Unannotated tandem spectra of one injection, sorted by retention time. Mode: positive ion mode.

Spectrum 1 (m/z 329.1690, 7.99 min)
* 121.0968 -> 4;
* 121.1045 -> 13;
* 135.0808 -> 6;
* 149.0981 -> 4;
* 149.1332 -> 14;
* 159.1174 -> 13;
* 177.1283 -> 100;
* 178.1310 -> 10;
* 205.1220 -> 72;
* 206.1254 -> 6

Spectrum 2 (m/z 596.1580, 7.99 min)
* 149.0235 -> 24;
* 207.0654 -> 100;
* 208.0673 -> 4;
* 355.0839 -> 6;
* 413.1225 -> 23;
* 414.1268 -> 5;
* 561.1400 -> 8

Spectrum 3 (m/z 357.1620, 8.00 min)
* 121.0999 -> 6;
* 135.0820 -> 4;
* 149.1347 -> 7;
* 159.1170 -> 8;
* 177.1282 -> 90;
* 178.1338 -> 8;
* 187.1131 -> 7;
* 205.1235 -> 100;
* 206.1275 -> 11;
* 265.1458 -> 5

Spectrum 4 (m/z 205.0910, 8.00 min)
* 77.0412 -> 34;
* 91.0552 -> 83;
* 93.0691 -> 32;
* 105.0709 -> 64;
* 105.0834 -> 24;
* 107.0854 -> 94;
* 116.0608 -> 32;
* 117.0703 -> 27;
* 119.0868 -> 46;
* 121.0314 -> 29;
* 121.1011 -> 39;
* 121.1094 -> 29;
* 129.0703 -> 100;
* 131.0862 -> 60;
* 135.0805 -> 26;
* 144.0979 -> 52;
* 149.0941 -> 47;
* 205.0882 -> 26

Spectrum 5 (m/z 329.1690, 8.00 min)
* 121.1030 -> 9;
* 131.0862 -> 5;
* 135.0814 -> 8;
* 149.0972 -> 6;
* 149.1328 -> 10;
* 159.1169 -> 10;
* 177.1282 -> 100;
* 178.1299 -> 6;
* 187.1172 -> 4;
* 205.1236 -> 83;
* 206.1290 -> 5

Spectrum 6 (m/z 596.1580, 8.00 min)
* 149.0240 -> 25;
* 207.0654 -> 100;
* 208.0674 -> 5;
* 355.0804 -> 5;
* 413.1238 -> 16;
* 414.1282 -> 4;
* 561.1403 -> 5

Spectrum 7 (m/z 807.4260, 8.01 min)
* 274.1176 -> 8;
* 376.1517 -> 4;
* 397.2487 -> 6;
* 437.1924 -> 6;
* 538.2281 -> 6;
* 556.2424 -> 100;
* 557.2449 -> 21;
* 807.4333 -> 18

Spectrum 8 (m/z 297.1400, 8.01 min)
* 105.0705 -> 5;
* 107.0857 -> 8;
* 119.0851 -> 5;
* 119.0932 -> 5;
* 121.1036 -> 17;
* 133.0976 -> 4;
* 135.0777 -> 10;
* 135.0868 -> 6;
* 149.0971 -> 8;
* 149.1325 -> 15;
* 159.1131 -> 8;
* 159.1206 -> 10;
* 163.1123 -> 8;
* 177.1277 -> 100;
* 178.1378 -> 7;
* 205.1227 -> 37

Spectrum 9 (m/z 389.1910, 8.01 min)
* 121.1133 -> 8;
* 135.0850 -> 20;
* 144.0404 -> 20;
* 177.1202 -> 10;
* 177.1271 -> 25;
* 179.0668 -> 9;
* 193.0836 -> 15;
* 203.1031 -> 19;
* 205.1224 -> 100;
* 206.1519 -> 7;
* 209.0974 -> 7;
* 251.1274 -> 9;
* 265.1396 -> 10;
* 266.1476 -> 11;
* 301.2162 -> 9;
* 331.1897 -> 43;
* 348.1072 -> 8;
* 348.1861 -> 9

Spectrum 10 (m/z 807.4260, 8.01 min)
* 247.1155 -> 8;
* 383.1632 -> 5;
* 437.1846 -> 10;
* 538.2173 -> 5;
* 556.2421 -> 100;
* 557.2277 -> 9;
* 557.2461 -> 36;
* 789.4174 -> 9

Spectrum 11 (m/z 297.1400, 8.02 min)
* 93.0782 -> 4;
* 107.0871 -> 8;
* 121.0993 -> 4;
* 131.0881 -> 10;
* 135.0826 -> 23;
* 149.0950 -> 8;
* 149.1027 -> 5;
* 149.1310 -> 13;
* 149.1402 -> 11;
* 159.1196 -> 19;
* 177.1280 -> 100;
* 178.1328 -> 6;
* 187.1141 -> 11;
* 205.1240 -> 48;
* 206.1302 -> 7

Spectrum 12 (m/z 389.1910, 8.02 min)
* 111.0536 -> 38;
* 144.0413 -> 46;
* 149.1026 -> 21;
* 155.1253 -> 22;
* 159.1261 -> 30;
* 177.1279 -> 55;
* 177.1384 -> 37;
* 191.0734 -> 21;
* 193.0887 -> 55;
* 205.1205 -> 100;
* 226.1142 -> 52;
* 233.1208 -> 62;
* 251.1223 -> 23;
* 251.1305 -> 23;
* 265.1429 -> 40;
* 265.1571 -> 24;
* 331.1883 -> 47;
* 389.1869 -> 25

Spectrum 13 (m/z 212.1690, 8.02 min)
* 88.0745 -> 24;
* 88.0819 -> 10;
* 97.0696 -> 4;
* 100.0768 -> 6;
* 102.0930 -> 5;
* 129.0645 -> 5;
* 130.1195 -> 100;
* 130.1256 -> 52;
* 131.1236 -> 6;
* 137.1213 -> 5;
* 179.0834 -> 5;
* 197.1077 -> 5

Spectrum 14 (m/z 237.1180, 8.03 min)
* 91.0560 -> 42;
* 105.0708 -> 37;
* 105.0767 -> 29;
* 107.0850 -> 83;
* 107.0914 -> 35;
* 119.0827 -> 23;
* 119.0886 -> 30;
* 121.0691 -> 38;
* 121.0999 -> 100;
* 129.0723 -> 20;
* 131.0849 -> 38;
* 131.0940 -> 17;
* 135.0809 -> 70;
* 149.0982 -> 41;
* 149.1335 -> 32;
* 159.1154 -> 40;
* 177.1282 -> 60;
* 222.1208 -> 28

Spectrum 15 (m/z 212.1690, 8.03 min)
* 88.0736 -> 14;
* 88.0836 -> 15;
* 95.0857 -> 5;
* 112.1235 -> 6;
* 130.1231 -> 100;
* 198.1109 -> 6

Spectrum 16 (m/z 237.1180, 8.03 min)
* 91.0523 -> 24;
* 93.0672 -> 20;
* 93.0728 -> 50;
* 105.0709 -> 54;
* 107.0864 -> 100;
* 117.0717 -> 29;
* 119.0860 -> 90;
* 121.0993 -> 55;
* 121.1079 -> 43;
* 129.0696 -> 20;
* 131.0888 -> 61;
* 135.0814 -> 40;
* 144.0946 -> 40;
* 149.0948 -> 39;
* 149.1347 -> 21;
* 159.1156 -> 75;
* 177.1261 -> 57;
* 222.1271 -> 42

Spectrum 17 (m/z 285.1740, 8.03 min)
* 121.0034 -> 20;
* 137.0939 -> 26;
* 143.0862 -> 46;
* 147.1098 -> 32;
* 149.1071 -> 34;
* 168.0621 -> 28;
* 197.1285 -> 40;
* 198.1500 -> 26;
* 199.1358 -> 25;
* 210.1431 -> 21;
* 214.1357 -> 38;
* 214.1671 -> 26;
* 215.0895 -> 34;
* 225.1370 -> 22;
* 227.1763 -> 25;
* 242.1195 -> 32;
* 267.1823 -> 30;
* 267.1942 -> 100

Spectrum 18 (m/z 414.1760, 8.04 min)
* 81.0735 -> 24;
* 109.1091 -> 20;
* 119.0848 -> 100;
* 133.0661 -> 32;
* 142.0832 -> 22;
* 149.0214 -> 41;
* 150.0404 -> 18;
* 155.1369 -> 23;
* 173.1303 -> 29;
* 214.0873 -> 22;
* 221.1135 -> 20;
* 222.2260 -> 17;
* 255.1475 -> 20;
* 258.1552 -> 18;
* 259.0723 -> 20;
* 301.0139 -> 23;
* 323.2711 -> 19;
* 326.2335 -> 18

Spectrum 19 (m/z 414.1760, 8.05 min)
* 95.0911 -> 6;
* 99.0481 -> 6;
* 112.1169 -> 11;
* 119.0880 -> 100;
* 173.1340 -> 9;
* 175.1124 -> 10;
* 180.0782 -> 6;
* 181.1033 -> 5;
* 218.1398 -> 8;
* 229.1492 -> 7;
* 239.0576 -> 6;
* 297.1499 -> 8;
* 299.1685 -> 5;
* 305.1675 -> 6;
* 331.1893 -> 7;
* 362.2545 -> 8;
* 370.1815 -> 6;
* 397.2683 -> 10

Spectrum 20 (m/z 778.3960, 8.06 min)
* 146.0591 -> 22;
* 146.0685 -> 20;
* 204.1444 -> 20;
* 222.1837 -> 47;
* 222.1945 -> 39;
* 247.1073 -> 100;
* 248.1157 -> 15;
* 250.1835 -> 47;
* 251.1880 -> 26;
* 410.1701 -> 72;
* 410.1848 -> 58;
* 483.2408 -> 16;
* 511.2252 -> 84;
* 529.2302 -> 83;
* 530.2363 -> 20;
* 593.8673 -> 18;
* 641.3423 -> 23;
* 768.9767 -> 22

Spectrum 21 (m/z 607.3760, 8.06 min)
* 99.0890 -> 71;
* 199.0773 -> 56;
* 214.1862 -> 62;
* 266.1446 -> 62;
* 273.1220 -> 62;
* 287.2050 -> 53;
* 311.2122 -> 78;
* 342.0923 -> 81;
* 345.1518 -> 49;
* 351.1815 -> 81;
* 401.2051 -> 64;
* 404.2217 -> 56;
* 461.1966 -> 68;
* 486.2821 -> 73;
* 490.7385 -> 58;
* 537.7825 -> 100;
* 572.2726 -> 63;
* 577.2987 -> 53

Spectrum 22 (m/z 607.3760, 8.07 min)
* 174.0377 -> 72;
* 201.0980 -> 65;
* 231.1366 -> 56;
* 272.9622 -> 65;
* 296.1584 -> 51;
* 308.1235 -> 53;
* 308.1458 -> 96;
* 370.2195 -> 62;
* 405.2960 -> 53;
* 446.9581 -> 62;
* 457.2094 -> 50;
* 462.1938 -> 54;
* 470.3377 -> 65;
* 470.7229 -> 72;
* 484.9735 -> 50;
* 519.2315 -> 50;
* 520.5945 -> 59;
* 577.0269 -> 100

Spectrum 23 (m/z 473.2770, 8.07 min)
* 206.0457 -> 80;
* 268.2636 -> 100;
* 269.2675 -> 13;
* 335.3036 -> 24

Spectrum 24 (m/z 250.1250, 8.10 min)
* 107.0859 -> 11;
* 121.1063 -> 7;
* 123.0797 -> 8;
* 131.0904 -> 7;
* 135.1266 -> 8;
* 159.1214 -> 12;
* 163.1139 -> 7;
* 169.0224 -> 8;
* 208.1111 -> 18;
* 208.1210 -> 7;
* 220.1187 -> 26;
* 221.1205 -> 100;
* 221.1311 -> 22;
* 222.1288 -> 26;
* 234.1334 -> 14;
* 235.1349 -> 97;
* 235.7820 -> 6;
* 243.1115 -> 8

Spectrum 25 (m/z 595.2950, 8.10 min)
* 120.0786 -> 8;
* 146.0557 -> 50;
* 146.0648 -> 48;
* 175.0963 -> 10;
* 184.1709 -> 13;
* 203.0818 -> 100;
* 203.0905 -> 45;
* 204.0899 -> 11;
* 212.1619 -> 38;
* 212.1719 -> 9;
* 282.1154 -> 19;
* 339.1467 -> 11;
* 357.2189 -> 9;
* 384.1628 -> 13;
* 489.2766 -> 11;
* 524.3005 -> 8;
* 555.7422 -> 8;
* 595.3022 -> 54

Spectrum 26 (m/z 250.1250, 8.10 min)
* 105.0710 -> 7;
* 107.0867 -> 14;
* 119.0857 -> 11;
* 135.0836 -> 8;
* 135.1191 -> 11;
* 143.0886 -> 6;
* 147.0709 -> 8;
* 163.1147 -> 14;
* 206.0970 -> 10;
* 207.1051 -> 10;
* 208.1113 -> 15;
* 208.1218 -> 14;
* 220.1126 -> 12;
* 221.1209 -> 100;
* 222.1296 -> 35;
* 234.1366 -> 8;
* 235.1364 -> 55;
* 236.1339 -> 12

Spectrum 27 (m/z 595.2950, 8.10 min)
* 146.0602 -> 90;
* 158.1059 -> 15;
* 184.1721 -> 15;
* 203.0848 -> 100;
* 207.0721 -> 16;
* 212.1682 -> 42;
* 260.1709 -> 10;
* 319.6776 -> 10;
* 322.1358 -> 11;
* 327.1369 -> 15;
* 327.1547 -> 19;
* 340.1321 -> 11;
* 345.1560 -> 15;
* 357.2173 -> 16;
* 367.1376 -> 15;
* 417.7392 -> 10;
* 508.1970 -> 12;
* 526.3187 -> 11

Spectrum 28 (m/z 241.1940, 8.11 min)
* 61.0397 -> 87;
* 100.1133 -> 38;
* 119.0852 -> 40;
* 128.0644 -> 35;
* 133.1038 -> 30;
* 134.0798 -> 29;
* 136.9778 -> 25;
* 139.0365 -> 33;
* 144.1237 -> 30;
* 145.0662 -> 40;
* 148.0356 -> 27;
* 157.0733 -> 26;
* 198.0840 -> 40;
* 200.1107 -> 48;
* 201.0735 -> 50;
* 212.1087 -> 45;
* 214.1228 -> 100;
* 227.1355 -> 40

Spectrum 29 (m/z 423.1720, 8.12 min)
* 69.0711 -> 34;
* 111.0832 -> 35;
* 113.1201 -> 30;
* 124.0844 -> 35;
* 129.1117 -> 53;
* 144.0964 -> 39;
* 227.0933 -> 43;
* 243.0237 -> 44;
* 249.0821 -> 31;
* 259.0969 -> 34;
* 263.0634 -> 48;
* 295.1538 -> 49;
* 309.7093 -> 30;
* 321.3096 -> 100;
* 329.2296 -> 31;
* 350.2234 -> 63;
* 361.2911 -> 34;
* 382.2231 -> 51

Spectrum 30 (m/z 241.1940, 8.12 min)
* 83.0912 -> 15;
* 85.0718 -> 10;
* 93.0694 -> 11;
* 100.1135 -> 11;
* 143.1285 -> 9;
* 156.0868 -> 9;
* 172.0745 -> 10;
* 185.1221 -> 10;
* 186.0870 -> 11;
* 186.0969 -> 8;
* 198.0960 -> 22;
* 200.1105 -> 25;
* 212.1100 -> 15;
* 212.1189 -> 30;
* 214.1248 -> 100;
* 215.0906 -> 8;
* 224.1493 -> 8;
* 226.1318 -> 13

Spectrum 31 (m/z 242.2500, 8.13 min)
* 83.0878 -> 7;
* 109.1009 -> 10;
* 123.1171 -> 7;
* 127.0063 -> 9;
* 137.1313 -> 6;
* 144.0844 -> 8;
* 168.0800 -> 7;
* 172.0804 -> 6;
* 181.0890 -> 14;
* 186.1013 -> 9;
* 193.2050 -> 6;
* 196.1135 -> 9;
* 200.1107 -> 29;
* 212.1092 -> 24;
* 214.1228 -> 100;
* 215.1258 -> 20;
* 224.1514 -> 8;
* 226.1235 -> 14

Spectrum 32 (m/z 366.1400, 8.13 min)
* 95.0911 -> 5;
* 96.0956 -> 11;
* 155.1023 -> 5;
* 165.1012 -> 8;
* 176.1150 -> 5;
* 197.1003 -> 5;
* 211.0930 -> 6;
* 222.9674 -> 6;
* 229.0927 -> 5;
* 241.0850 -> 100;
* 242.0932 -> 26;
* 278.0541 -> 6;
* 278.0728 -> 5;
* 297.0422 -> 5;
* 303.2487 -> 8;
* 309.1955 -> 5;
* 326.2890 -> 5;
* 349.2028 -> 5

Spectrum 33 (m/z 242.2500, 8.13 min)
* 81.0767 -> 15;
* 95.0818 -> 22;
* 111.1247 -> 18;
* 129.0807 -> 23;
* 137.1311 -> 24;
* 138.0685 -> 17;
* 172.0775 -> 19;
* 181.0881 -> 18;
* 186.0899 -> 15;
* 186.1310 -> 19;
* 199.0965 -> 17;
* 200.1102 -> 85;
* 214.1181 -> 100;
* 214.1334 -> 32;
* 224.1512 -> 20;
* 226.1221 -> 15;
* 226.1292 -> 35;
* 227.1322 -> 79

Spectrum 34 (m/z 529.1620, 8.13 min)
* 135.0796 -> 27;
* 166.1009 -> 9;
* 284.0383 -> 7;
* 319.2594 -> 11;
* 333.2102 -> 7;
* 349.1410 -> 8;
* 394.2567 -> 10;
* 395.1420 -> 21;
* 395.1599 -> 11;
* 403.1368 -> 7;
* 417.2159 -> 7;
* 443.9308 -> 7;
* 483.2854 -> 7;
* 489.2875 -> 8;
* 511.1770 -> 100;
* 511.3208 -> 8;
* 512.1700 -> 21;
* 512.2050 -> 6

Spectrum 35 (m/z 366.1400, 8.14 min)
* 132.0184 -> 22;
* 132.1089 -> 17;
* 158.1117 -> 19;
* 163.1494 -> 26;
* 184.0046 -> 17;
* 187.1035 -> 23;
* 227.1960 -> 34;
* 235.1667 -> 29;
* 240.2061 -> 17;
* 241.0797 -> 78;
* 241.0885 -> 100;
* 250.1929 -> 26;
* 266.1321 -> 17;
* 278.2150 -> 22;
* 282.1261 -> 20;
* 285.0800 -> 20;
* 309.1652 -> 17;
* 325.1811 -> 25

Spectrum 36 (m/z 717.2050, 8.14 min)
* 117.0953 -> 14;
* 133.0887 -> 13;
* 149.0192 -> 16;
* 207.0620 -> 12;
* 207.0703 -> 36;
* 233.1795 -> 16;
* 265.1061 -> 100;
* 265.1209 -> 45;
* 266.1149 -> 15;
* 291.1335 -> 11;
* 305.1112 -> 15;
* 411.1995 -> 21;
* 436.2530 -> 30;
* 493.1631 -> 30;
* 569.2113 -> 11;
* 619.2408 -> 10;
* 629.3522 -> 11;
* 635.0759 -> 13

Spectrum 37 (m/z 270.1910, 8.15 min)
* 159.1181 -> 15;
* 170.0963 -> 10;
* 183.0163 -> 9;
* 184.1124 -> 13;
* 185.1200 -> 100;
* 185.1323 -> 24;
* 186.1267 -> 16;
* 196.1109 -> 9;
* 198.1291 -> 35;
* 199.1332 -> 23;
* 213.1543 -> 19;
* 213.1624 -> 15;
* 215.0261 -> 17;
* 227.1590 -> 13;
* 227.1703 -> 21;
* 236.1148 -> 9;
* 241.1869 -> 9;
* 252.1754 -> 43

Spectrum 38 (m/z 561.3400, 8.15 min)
* 99.0485 -> 48;
* 219.1448 -> 34;
* 246.1293 -> 62;
* 251.1391 -> 34;
* 263.1273 -> 50;
* 264.0952 -> 62;
* 295.2018 -> 66;
* 307.1303 -> 41;
* 320.1523 -> 70;
* 375.1802 -> 50;
* 381.1051 -> 50;
* 384.9893 -> 34;
* 389.2214 -> 47;
* 462.2286 -> 33;
* 468.2337 -> 47;
* 491.7709 -> 36;
* 520.2363 -> 41;
* 526.3326 -> 100

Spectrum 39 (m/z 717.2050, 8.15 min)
* 133.0939 -> 15;
* 149.0309 -> 16;
* 184.0827 -> 11;
* 207.0647 -> 46;
* 237.1828 -> 9;
* 265.1075 -> 100;
* 266.1161 -> 22;
* 323.1431 -> 9;
* 329.2409 -> 10;
* 368.1841 -> 9;
* 385.1195 -> 11;
* 399.2050 -> 9;
* 445.1674 -> 10;
* 453.1238 -> 24;
* 581.2266 -> 9;
* 637.3769 -> 11;
* 658.1786 -> 9;
* 670.0778 -> 12

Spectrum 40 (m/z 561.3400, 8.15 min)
* 133.0819 -> 31;
* 137.0939 -> 47;
* 249.1108 -> 49;
* 250.1205 -> 37;
* 262.1086 -> 33;
* 312.2089 -> 32;
* 316.1588 -> 39;
* 335.1501 -> 47;
* 345.1810 -> 31;
* 351.1945 -> 33;
* 361.1766 -> 50;
* 420.3210 -> 42;
* 455.3383 -> 31;
* 460.2796 -> 34;
* 525.2978 -> 32;
* 543.4459 -> 56;
* 545.2682 -> 100;
* 552.8064 -> 41

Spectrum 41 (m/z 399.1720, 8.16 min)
* 207.0620 -> 8;
* 253.0675 -> 5;
* 281.1375 -> 25;
* 327.1412 -> 100;
* 328.1401 -> 7

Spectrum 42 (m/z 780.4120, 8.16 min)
* 146.0568 -> 13;
* 146.0647 -> 11;
* 219.1145 -> 10;
* 247.1089 -> 99;
* 248.1121 -> 12;
* 252.1938 -> 8;
* 265.1190 -> 8;
* 382.1812 -> 7;
* 392.1605 -> 14;
* 397.2513 -> 7;
* 410.1719 -> 69;
* 411.1747 -> 14;
* 511.2184 -> 73;
* 512.2222 -> 18;
* 529.2295 -> 100;
* 530.2241 -> 14;
* 530.2474 -> 9;
* 780.4177 -> 14

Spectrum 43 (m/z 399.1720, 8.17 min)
* 207.0673 -> 5;
* 253.0688 -> 6;
* 281.1360 -> 23;
* 327.1415 -> 100;
* 328.1465 -> 11

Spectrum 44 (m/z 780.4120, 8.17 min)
* 146.0619 -> 18;
* 219.1116 -> 8;
* 224.2001 -> 7;
* 229.0954 -> 7;
* 247.1087 -> 100;
* 248.1079 -> 7;
* 252.1966 -> 12;
* 265.1179 -> 11;
* 366.1624 -> 8;
* 392.1404 -> 5;
* 392.1622 -> 11;
* 397.2510 -> 10;
* 410.1722 -> 70;
* 511.2213 -> 79;
* 512.2260 -> 18;
* 529.2272 -> 95;
* 530.2348 -> 27;
* 762.4120 -> 7

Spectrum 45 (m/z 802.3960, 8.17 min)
* 274.1285 -> 1;
* 437.1819 -> 6;
* 507.2394 -> 1;
* 552.2454 -> 14;
* 688.3695 -> 1;
* 740.3947 -> 1;
* 786.4310 -> 1;
* 802.4003 -> 100

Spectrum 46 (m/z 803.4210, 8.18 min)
* 274.1185 -> 7;
* 397.2461 -> 6;
* 437.1834 -> 44;
* 438.1854 -> 9;
* 552.2438 -> 100;
* 553.2480 -> 20;
* 688.3759 -> 6;
* 803.4147 -> 30

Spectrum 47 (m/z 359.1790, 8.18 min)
* 111.0083 -> 38;
* 120.0846 -> 11;
* 129.0192 -> 100;
* 130.0251 -> 8;
* 139.0033 -> 29;
* 139.0126 -> 13;
* 149.1426 -> 18;
* 171.0375 -> 11;
* 185.0816 -> 11;
* 189.1291 -> 9;
* 191.0619 -> 9;
* 227.1029 -> 8;
* 258.1488 -> 7;
* 258.1916 -> 7;
* 275.1668 -> 9;
* 277.1976 -> 8;
* 291.1634 -> 8;
* 311.1617 -> 7

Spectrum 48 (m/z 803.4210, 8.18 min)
* 274.1203 -> 8;
* 437.1811 -> 45;
* 552.2438 -> 100;
* 553.2504 -> 22;
* 688.3710 -> 6;
* 689.3757 -> 5;
* 803.4313 -> 15

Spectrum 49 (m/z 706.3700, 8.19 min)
* 146.0586 -> 5;
* 274.1184 -> 23;
* 292.1319 -> 7;
* 310.1421 -> 6;
* 397.2520 -> 4;
* 455.1915 -> 100;
* 456.1956 -> 18

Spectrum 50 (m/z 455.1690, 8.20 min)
* 83.0613 -> 15;
* 103.0630 -> 11;
* 118.0668 -> 36;
* 119.0727 -> 20;
* 120.0842 -> 21;
* 146.0585 -> 100;
* 146.0685 -> 36;
* 163.0885 -> 11;
* 182.0823 -> 11;
* 246.1264 -> 12;
* 247.1193 -> 28;
* 273.0847 -> 26;
* 283.1256 -> 12;
* 292.1205 -> 17;
* 293.1156 -> 14;
* 300.1320 -> 16;
* 392.1577 -> 16;
* 415.1850 -> 11

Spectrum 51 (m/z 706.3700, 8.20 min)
* 274.1203 -> 21;
* 292.1302 -> 7;
* 393.1440 -> 4;
* 455.1920 -> 100;
* 456.1951 -> 17

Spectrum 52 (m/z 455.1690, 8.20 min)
* 118.0681 -> 18;
* 141.8387 -> 12;
* 146.0596 -> 100;
* 157.0726 -> 14;
* 182.0830 -> 19;
* 201.1386 -> 18;
* 229.1023 -> 13;
* 247.1113 -> 16;
* 249.1631 -> 17;
* 273.0907 -> 23;
* 273.1021 -> 18;
* 282.1210 -> 44;
* 292.1106 -> 12;
* 292.1267 -> 27;
* 293.1068 -> 12;
* 302.1155 -> 15;
* 414.2065 -> 13;
* 415.1574 -> 12

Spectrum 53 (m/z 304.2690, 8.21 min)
* 91.0544 -> 100;
* 92.0600 -> 8;
* 212.2376 -> 64;
* 213.2404 -> 9

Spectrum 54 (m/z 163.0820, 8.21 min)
* 77.0402 -> 12;
* 91.0546 -> 100;
* 93.0718 -> 20;
* 95.0843 -> 9;
* 105.0681 -> 29;
* 105.0733 -> 42;
* 106.0797 -> 8;
* 107.0910 -> 10;
* 115.0529 -> 16;
* 115.0576 -> 32;
* 116.0639 -> 8;
* 119.0868 -> 9;
* 129.0695 -> 21;
* 130.0681 -> 10;
* 130.0779 -> 14;
* 145.0630 -> 9;
* 147.0784 -> 17;
* 147.0992 -> 11

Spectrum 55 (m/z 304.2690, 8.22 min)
* 91.0543 -> 100;
* 212.2372 -> 69;
* 213.2421 -> 7

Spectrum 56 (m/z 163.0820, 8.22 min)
* 77.0404 -> 20;
* 79.0562 -> 17;
* 81.0528 -> 11;
* 82.0183 -> 24;
* 91.0552 -> 100;
* 105.0722 -> 33;
* 106.0708 -> 13;
* 107.0836 -> 12;
* 107.0895 -> 38;
* 107.0961 -> 17;
* 115.0607 -> 23;
* 129.0678 -> 12;
* 129.0767 -> 37;
* 130.0705 -> 15;
* 130.0785 -> 13;
* 133.0704 -> 32;
* 143.0898 -> 15;
* 148.0844 -> 17

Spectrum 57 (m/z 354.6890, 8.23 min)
* 97.0399 -> 15;
* 109.1087 -> 18;
* 117.0685 -> 22;
* 125.0698 -> 21;
* 164.8773 -> 13;
* 189.0905 -> 26;
* 195.1108 -> 57;
* 213.1232 -> 68;
* 213.1327 -> 20;
* 224.1240 -> 16;
* 246.1409 -> 20;
* 269.1531 -> 100;
* 270.1618 -> 20;
* 273.2316 -> 16;
* 282.2764 -> 46;
* 296.1674 -> 20;
* 312.2431 -> 17;
* 315.1404 -> 16

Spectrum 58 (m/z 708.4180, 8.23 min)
* 276.2480 -> 6;
* 293.1372 -> 5;
* 383.2113 -> 6;
* 507.3731 -> 35;
* 507.3930 -> 52;
* 508.3813 -> 13;
* 525.3978 -> 9;
* 538.0976 -> 12;
* 564.2365 -> 7;
* 605.3548 -> 35;
* 609.1450 -> 6;
* 638.3165 -> 6;
* 644.3268 -> 5;
* 648.3992 -> 100;
* 648.4306 -> 7;
* 649.3917 -> 17;
* 649.4163 -> 33;
* 649.4417 -> 7

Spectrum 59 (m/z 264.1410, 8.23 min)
* 93.0702 -> 23;
* 119.0955 -> 18;
* 121.0617 -> 19;
* 121.1103 -> 27;
* 135.0817 -> 31;
* 145.1034 -> 37;
* 163.1154 -> 53;
* 191.1159 -> 22;
* 207.1077 -> 16;
* 221.1173 -> 39;
* 222.1302 -> 63;
* 234.1281 -> 55;
* 235.1322 -> 55;
* 235.1419 -> 100;
* 236.1363 -> 20;
* 248.1386 -> 23;
* 249.1497 -> 68;
* 249.1593 -> 21

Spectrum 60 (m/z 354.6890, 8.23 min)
* 95.0895 -> 11;
* 142.0327 -> 12;
* 144.1427 -> 10;
* 145.1049 -> 18;
* 159.1254 -> 15;
* 189.0862 -> 11;
* 193.1254 -> 17;
* 195.1153 -> 70;
* 196.1161 -> 19;
* 207.1261 -> 13;
* 213.1245 -> 32;
* 217.0993 -> 12;
* 269.1541 -> 100;
* 274.2224 -> 16;
* 282.2843 -> 33;
* 285.1287 -> 12;
* 311.2227 -> 11;
* 315.1948 -> 12

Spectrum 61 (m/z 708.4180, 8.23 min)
* 154.1447 -> 11;
* 209.0866 -> 17;
* 247.1413 -> 23;
* 265.1105 -> 12;
* 288.1745 -> 12;
* 472.5102 -> 12;
* 497.1638 -> 15;
* 507.3850 -> 100;
* 508.3881 -> 13;
* 605.3344 -> 26;
* 605.3598 -> 37;
* 648.3938 -> 98;
* 649.4024 -> 36;
* 654.2354 -> 14;
* 665.4097 -> 17;
* 671.4642 -> 15;
* 684.0217 -> 21;
* 690.3643 -> 14

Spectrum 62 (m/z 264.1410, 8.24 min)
* 105.0699 -> 11;
* 107.0843 -> 6;
* 119.0869 -> 9;
* 121.1053 -> 10;
* 149.0267 -> 13;
* 163.1125 -> 15;
* 191.1112 -> 8;
* 205.1346 -> 7;
* 220.1138 -> 7;
* 222.1109 -> 9;
* 222.1230 -> 29;
* 222.1353 -> 8;
* 234.1287 -> 27;
* 235.1366 -> 100;
* 235.1475 -> 18;
* 236.1315 -> 11;
* 236.1416 -> 28;
* 249.1538 -> 40

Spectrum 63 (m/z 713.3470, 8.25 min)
* 118.0680 -> 16;
* 146.0579 -> 36;
* 224.1669 -> 30;
* 281.1268 -> 29;
* 309.1139 -> 61;
* 309.1288 -> 100;
* 333.1767 -> 17;
* 345.1487 -> 13;
* 355.2353 -> 13;
* 425.1923 -> 24;
* 490.1907 -> 25;
* 490.2084 -> 13;
* 504.0336 -> 13;
* 508.6807 -> 12;
* 545.3185 -> 18;
* 642.3796 -> 13;
* 704.5374 -> 14;
* 709.3674 -> 12

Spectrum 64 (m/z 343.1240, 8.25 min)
* 105.0348 -> 6;
* 107.0890 -> 8;
* 135.0830 -> 7;
* 135.1196 -> 5;
* 136.1212 -> 7;
* 147.1171 -> 7;
* 158.9986 -> 5;
* 163.1118 -> 100;
* 164.1253 -> 6;
* 191.1087 -> 26;
* 200.0721 -> 6;
* 208.1102 -> 8;
* 223.1439 -> 13;
* 235.1169 -> 7;
* 243.1466 -> 8;
* 254.0448 -> 9;
* 256.1879 -> 17;
* 325.2428 -> 7

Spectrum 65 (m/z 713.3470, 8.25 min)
* 136.0753 -> 17;
* 146.0660 -> 100;
* 207.0623 -> 19;
* 215.0935 -> 24;
* 224.1199 -> 18;
* 309.1252 -> 88;
* 367.1905 -> 19;
* 385.1480 -> 24;
* 453.2068 -> 19;
* 490.2056 -> 61;
* 491.2007 -> 19;
* 518.2025 -> 23;
* 547.9753 -> 33;
* 640.2107 -> 18;
* 659.9922 -> 49;
* 672.2652 -> 16;
* 680.3819 -> 17;
* 692.0508 -> 24

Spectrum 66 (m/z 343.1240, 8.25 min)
* 81.0693 -> 8;
* 107.0902 -> 14;
* 111.0462 -> 8;
* 119.0919 -> 9;
* 135.0796 -> 20;
* 135.0867 -> 7;
* 135.1165 -> 18;
* 145.1074 -> 11;
* 163.1106 -> 100;
* 164.1168 -> 15;
* 171.0840 -> 7;
* 171.1201 -> 8;
* 191.1075 -> 35;
* 223.1301 -> 8;
* 273.2335 -> 10;
* 302.0687 -> 18;
* 315.2423 -> 10;
* 326.2117 -> 7

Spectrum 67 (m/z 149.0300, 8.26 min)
* 77.0379 -> 100;
* 77.0454 -> 31;
* 93.0361 -> 4;
* 105.0332 -> 67;
* 105.0753 -> 9;
* 107.0768 -> 4

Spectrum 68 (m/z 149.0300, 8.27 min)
* 68.0159 -> 6;
* 77.0387 -> 100;
* 91.0558 -> 12;
* 95.0860 -> 8;
* 103.0540 -> 6;
* 105.0335 -> 72;
* 106.0360 -> 7;
* 120.0804 -> 4;
* 131.0846 -> 5

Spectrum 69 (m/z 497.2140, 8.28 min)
* 110.0338 -> 25;
* 123.0421 -> 6;
* 123.0503 -> 4;
* 210.0860 -> 100;
* 211.0911 -> 6;
* 309.1342 -> 9;
* 311.1494 -> 13;
* 397.1855 -> 5

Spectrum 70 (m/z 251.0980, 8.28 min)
* 93.0693 -> 53;
* 93.0746 -> 27;
* 95.0863 -> 25;
* 107.0891 -> 93;
* 119.0840 -> 35;
* 143.0829 -> 25;
* 145.0991 -> 30;
* 146.1077 -> 27;
* 149.0432 -> 35;
* 163.0538 -> 39;
* 163.1127 -> 100;
* 163.1243 -> 80;
* 189.1657 -> 21;
* 210.1393 -> 26;
* 218.1763 -> 26;
* 227.0466 -> 52;
* 236.1455 -> 21;
* 249.1235 -> 24

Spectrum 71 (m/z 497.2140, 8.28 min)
* 110.0342 -> 20;
* 123.0426 -> 9;
* 210.0862 -> 100;
* 211.0896 -> 9;
* 309.1289 -> 8;
* 311.1481 -> 10

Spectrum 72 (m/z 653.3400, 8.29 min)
* 146.0606 -> 45;
* 219.1155 -> 12;
* 226.1773 -> 8;
* 226.1872 -> 5;
* 247.1078 -> 100;
* 248.1113 -> 13;
* 282.1156 -> 9;
* 283.1287 -> 10;
* 371.2368 -> 6;
* 383.1649 -> 7;
* 410.1713 -> 4;
* 428.1822 -> 30;
* 429.1916 -> 5;
* 653.3329 -> 8

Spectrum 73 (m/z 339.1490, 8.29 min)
* 69.0740 -> 61;
* 98.9825 -> 100;
* 113.9610 -> 61;
* 125.0974 -> 56;
* 135.0826 -> 62;
* 141.0605 -> 39;
* 142.0476 -> 75;
* 171.0329 -> 41;
* 171.1154 -> 70;
* 186.1277 -> 42;
* 197.0251 -> 52;
* 213.1803 -> 61;
* 222.1570 -> 62;
* 239.1540 -> 89;
* 293.1471 -> 48;
* 299.2021 -> 42;
* 322.2310 -> 69;
* 322.3536 -> 58

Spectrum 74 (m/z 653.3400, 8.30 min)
* 146.0603 -> 37;
* 219.1153 -> 8;
* 226.1805 -> 10;
* 247.1084 -> 100;
* 248.1119 -> 6;
* 282.1135 -> 7;
* 283.1219 -> 4;
* 283.1339 -> 5;
* 383.1611 -> 6;
* 428.1829 -> 29;
* 429.1782 -> 4;
* 653.3491 -> 8

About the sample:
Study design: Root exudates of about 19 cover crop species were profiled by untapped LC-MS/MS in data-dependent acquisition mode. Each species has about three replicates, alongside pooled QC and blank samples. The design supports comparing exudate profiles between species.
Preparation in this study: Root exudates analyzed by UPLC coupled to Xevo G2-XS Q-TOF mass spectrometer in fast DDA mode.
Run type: pooled QC
Project: CoverCrop RootExudates LCMS/MS DDA
